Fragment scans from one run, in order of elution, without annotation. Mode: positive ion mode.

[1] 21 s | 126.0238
83.0181 12
84.9595 11
86.9950 13
108.0152 47
108.9959 4
120.9834 10
123.0207 11
126.0242 100

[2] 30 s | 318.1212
86.0977 5
91.0556 13
95.0493 8
109.1082 3
119.0497 17
123.0452 15
136.0781 22
137.0464 100
147.0430 3
165.0523 6

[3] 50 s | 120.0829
92.0554 5
93.0732 12
94.0770 5
95.0491 3
103.0565 98
104.0614 4
105.0474 19
120.0829 100

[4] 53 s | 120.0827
77.0397 4
79.0578 2
91.0565 15
93.0700 12
95.0506 8
103.0562 100
104.0621 4
105.0466 21
120.0832 69

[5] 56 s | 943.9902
280.0000 12
280.1570 16
291.0749 13
304.0150 14
338.8883 18
359.8646 13
456.0040 15
477.8278 14
507.7657 12
943.9877 100

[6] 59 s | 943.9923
388.1348 14
471.9086 23
474.8671 18
507.9155 16
514.9351 13
559.7710 16
587.2004 15
587.5544 20
599.0906 14
943.9896 100

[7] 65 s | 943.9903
162.0835 14
215.0285 12
353.9395 13
454.8442 12
493.9105 12
494.9951 15
621.9127 12
832.6269 13
901.9843 28
943.9854 100

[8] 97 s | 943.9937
393.2581 9
429.2425 10
481.8473 9
484.9055 6
497.7733 10
504.4361 10
648.7709 6
675.9875 8
832.9556 8
943.9887 100

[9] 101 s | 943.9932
188.9647 9
319.9780 13
589.3090 8
657.9595 7
694.8474 7
751.7286 8
842.3981 8
902.9693 5
941.5123 8
943.9889 100

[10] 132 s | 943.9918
125.1093 18
237.9775 11
317.9442 12
442.4782 11
476.2955 10
497.8371 12
554.8818 18
577.8550 16
600.8640 13
943.9896 100

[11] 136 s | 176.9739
84.9612 20
91.0552 78
97.0107 29
104.0079 11
125.0053 18
125.0240 15
130.0672 100
146.9670 15
148.0833 10
158.0598 20

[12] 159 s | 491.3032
80.0564 8
86.0980 5
87.0252 6
87.0469 21
89.0618 100
133.0881 25
134.0922 6
177.1147 32
199.1294 6
221.1411 13

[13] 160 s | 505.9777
80.0568 5
87.0475 31
89.0614 100
124.0835 6
133.0886 37
177.1136 22
181.0431 9
199.1286 4
207.0553 4
221.1404 13

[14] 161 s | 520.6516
87.0478 21
89.0622 100
90.0639 9
115.0722 7
124.0822 7
126.0476 7
133.0866 26
177.1161 25
181.0439 8
221.1393 14

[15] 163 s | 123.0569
78.0363 11
80.0511 55
123.0572 100

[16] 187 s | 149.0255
84.0419 6
109.1105 5
111.0467 7
112.0494 5
121.0319 30
122.0428 11
149.0265 100

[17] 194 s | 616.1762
84.0830 9
184.0736 9
483.1259 7
497.1446 34
498.1509 100
499.1514 26
557.1637 63
558.1656 21
559.1702 9
616.1759 57

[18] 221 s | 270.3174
81.0723 13
85.1011 5
91.0566 7
95.0891 19
175.1185 7
189.0012 6
270.3201 100

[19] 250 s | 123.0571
80.0525 32
96.0460 14
97.0492 4
107.0614 5
123.0576 100

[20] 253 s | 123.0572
78.0349 14
80.0510 72
96.0492 15
123.0572 100

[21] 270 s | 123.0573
80.0496 46
105.0462 7
106.0322 15
123.0595 100

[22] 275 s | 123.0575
78.0352 23
80.0535 29
83.0608 6
90.0345 8
95.0537 6
96.0430 12
108.9372 6
123.0577 100

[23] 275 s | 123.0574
80.0516 100
81.0542 11
96.0466 22
106.0277 9
123.0593 77

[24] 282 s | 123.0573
78.0368 26
80.0522 61
81.0532 6
96.0449 18
106.0354 8
123.0569 100

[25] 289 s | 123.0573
78.0351 17
80.0522 100
83.0624 4
96.0456 22
123.0584 86

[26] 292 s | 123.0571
78.0340 15
80.0505 28
83.0628 9
96.0448 21
123.0573 100

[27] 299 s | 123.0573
78.0426 6
79.0428 5
80.0310 7
80.0494 18
96.0460 23
106.0352 7
123.0573 100

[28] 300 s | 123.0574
80.0523 77
96.0471 44
106.0183 6
123.0584 100

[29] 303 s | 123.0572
80.0530 36
81.0550 6
96.0468 14
98.9545 5
105.0488 15
106.0257 6
123.0574 100

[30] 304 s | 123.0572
78.0364 6
80.0507 17
83.0614 6
84.0493 9
96.0446 13
123.0575 100

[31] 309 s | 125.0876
79.0439 21
81.0573 20
83.0617 71
84.0659 19
96.0437 23
107.0655 38
108.0583 27
108.9951 15
125.0884 100

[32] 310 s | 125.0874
83.0615 100
84.0594 22
107.0509 31
125.0846 57

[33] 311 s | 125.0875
81.0477 13
83.0627 100
84.0645 12
98.0730 14
100.9517 12
108.0702 14
121.8913 12
125.0871 51

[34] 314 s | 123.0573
80.0525 30
82.0675 4
83.0643 5
96.0297 3
96.0471 12
123.0562 100

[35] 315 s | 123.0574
78.0374 9
80.0507 100
83.0630 18
96.0454 22
123.0578 51

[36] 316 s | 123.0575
78.0380 6
80.0517 54
83.0640 15
98.9509 5
123.0561 100

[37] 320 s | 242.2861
85.1052 17
91.0551 13
95.0632 16
113.0209 37
119.0847 15
129.0216 10
168.0632 11
171.0510 15
200.0986 10
242.2884 100

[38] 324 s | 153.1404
84.0715 8
96.0826 8
105.0494 8
110.0726 5
119.9589 9
125.1090 16
153.1417 100

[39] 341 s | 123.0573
78.0343 6
80.0528 58
81.0545 9
82.0656 5
83.0640 24
84.0577 6
95.0694 5
96.0471 27
106.0340 6
123.0580 100

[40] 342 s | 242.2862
77.0071 10
85.1033 11
93.0024 11
95.0167 11
104.0626 12
113.0223 9
129.0471 26
145.0486 18
207.1313 12
242.2879 100

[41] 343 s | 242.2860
105.0736 8
106.0398 4
118.0681 6
129.0497 13
145.0423 10
161.1063 7
169.0844 8
200.0855 8
200.1188 9
242.2886 100

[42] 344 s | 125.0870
81.0462 18
82.0513 13
83.0637 100
84.0562 25
84.0836 11
85.0787 9
107.0640 25
110.0359 9
123.0603 8
125.0886 46

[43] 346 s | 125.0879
80.0516 38
81.0575 20
83.0624 91
84.0468 25
84.0599 12
97.0785 8
101.9533 16
107.0616 17
125.0860 100

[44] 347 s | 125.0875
79.0586 13
83.0622 100
84.0557 34
96.0456 8
107.0637 12
108.0680 16

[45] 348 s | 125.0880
75.9628 14
80.0526 14
81.0530 7
83.0634 100
84.0590 16
96.0498 14
107.0572 6
107.0671 9
108.0635 7
125.0861 50

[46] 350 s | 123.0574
78.0362 5
80.0522 73
81.0506 10
81.0728 7
83.0648 26
96.0455 5
105.0731 8
123.0574 100

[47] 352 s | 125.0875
81.0576 23
83.0626 100
84.0457 7
84.0577 8
84.0856 9
92.0372 11
107.0609 18
110.0888 9
125.0855 48

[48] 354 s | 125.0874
80.0449 6
81.0653 13
83.0626 100
107.0525 8
107.0610 9
109.0661 29
125.0875 54

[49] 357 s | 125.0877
81.0555 9
82.0681 7
82.9404 4
83.0631 100
84.0515 17
102.9485 8
107.0612 10
108.0464 6
125.0847 29

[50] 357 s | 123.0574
79.0543 9
80.0517 100
82.0679 7
83.0629 93
98.9470 9
105.0742 10
106.0672 11
107.0609 11
123.0559 83

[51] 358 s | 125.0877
78.0369 9
80.0518 15
81.0599 9
83.0623 100
84.0599 14
97.0788 8
107.0613 25
109.0494 9
125.0839 46

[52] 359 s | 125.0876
80.0522 9
81.0582 7
83.0620 100
84.0467 15
84.0605 7
97.0820 6
105.9510 8
125.0840 33

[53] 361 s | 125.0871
82.9415 9
83.0624 100
84.0479 24
84.0662 28
96.0486 12
107.0608 53
108.0575 13
125.0877 72

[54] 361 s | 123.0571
80.0517 100
81.0800 3
82.9386 8
83.0642 32
96.0453 6
105.0710 10
123.0573 94

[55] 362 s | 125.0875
83.0626 100
84.0646 22
97.0489 14
107.0599 36
108.0581 8
125.0875 79

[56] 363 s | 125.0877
82.0523 32
83.0636 100
84.0834 29
85.0388 38
96.0491 32
125.0842 86

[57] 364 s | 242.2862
98.0631 13
102.0176 6
111.0414 9
129.0496 18
145.0472 10
170.0735 5
188.1038 7
204.1182 7
212.1182 10
242.2880 100

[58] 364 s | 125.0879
81.0545 33
82.0574 21
83.0629 100
84.0660 15
84.0819 24
91.0536 29
107.0619 21
108.0636 16
119.9586 24
125.0855 80

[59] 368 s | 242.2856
85.1049 49
119.0838 61
127.0344 20
129.0467 100
130.0288 53
133.9791 46
203.8857 39

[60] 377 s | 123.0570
80.0535 42
80.9337 7
81.0470 12
92.9517 18
93.9577 12
98.9421 17
99.9505 7
110.9612 10
116.9740 19
123.0574 100

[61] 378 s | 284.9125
74.9408 62
92.9497 100
115.9658 59
116.9750 61
133.9751 60
192.8794 43
215.8916 30
228.8934 40
233.9024 34
246.9050 59

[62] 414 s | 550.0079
74.9353 46
90.9492 46
108.9606 26
115.9635 86
133.9712 100
247.9336 51
248.9164 26
265.9455 33
299.9242 32
321.9357 23

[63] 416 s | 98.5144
77.9962 12
84.0035 13
87.0068 100
87.9551 4
89.9570 8
90.9492 32
93.0121 20
96.0109 76
97.0099 9

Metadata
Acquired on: maXis
Preparation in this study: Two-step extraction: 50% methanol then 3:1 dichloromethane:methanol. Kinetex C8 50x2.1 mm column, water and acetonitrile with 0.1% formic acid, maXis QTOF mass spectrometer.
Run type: pooled QC
Title: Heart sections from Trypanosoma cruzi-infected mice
